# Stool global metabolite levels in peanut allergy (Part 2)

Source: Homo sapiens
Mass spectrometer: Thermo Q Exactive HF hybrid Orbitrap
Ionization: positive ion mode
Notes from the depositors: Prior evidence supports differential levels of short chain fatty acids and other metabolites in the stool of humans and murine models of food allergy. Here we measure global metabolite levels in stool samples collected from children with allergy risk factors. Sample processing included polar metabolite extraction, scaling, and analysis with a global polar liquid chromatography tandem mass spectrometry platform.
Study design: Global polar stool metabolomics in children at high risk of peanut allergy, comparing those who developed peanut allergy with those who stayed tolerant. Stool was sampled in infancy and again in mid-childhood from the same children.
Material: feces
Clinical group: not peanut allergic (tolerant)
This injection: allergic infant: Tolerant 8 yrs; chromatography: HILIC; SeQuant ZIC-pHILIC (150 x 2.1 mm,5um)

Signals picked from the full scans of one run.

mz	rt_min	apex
342.172	5.95	1.3e5
360.215	5.95	1.3e5
311.104	5.95	1.3e5
166.050	5.95	1.2e5
274.138	5.98	1.3e5
116.093	6.00	2.4e5
270.096	6.00	1.2e5
188.038	6.02	7.1e5
208.064	6.02	3.3e5
153.066	6.02	2.9e5
221.097	6.02	2.4e5
190.050	6.02	1.9e5
209.129	6.02	1.3e5
178.054	6.04	5.6e5
295.164	6.04	2.7e5
280.131	6.04	2.1e5
270.144	6.04	1.7e5
320.183	6.04	1.6e5
192.088	6.04	1.6e5
194.085	6.04	1.5e5
174.149	6.04	1.4e5
204.081	6.04	1.3e5
194.082	6.04	1.2e5
230.102	6.07	5.8e5
172.108	6.07	3.0e5
224.092	6.07	2.8e5
248.114	6.07	2.6e5
232.076	6.07	2.3e5
88.022	6.07	2.2e5
320.180	6.07	2.0e5
214.119	6.07	1.7e5
342.167	6.07	1.7e5
286.175	6.07	1.4e5
256.119	6.07	1.4e5
294.146	6.07	1.2e5
375.174	6.07	1.1e5
162.076	6.09	4.9e5
187.108	6.09	2.6e5
251.104	6.09	2.3e5
232.075	6.09	1.9e5
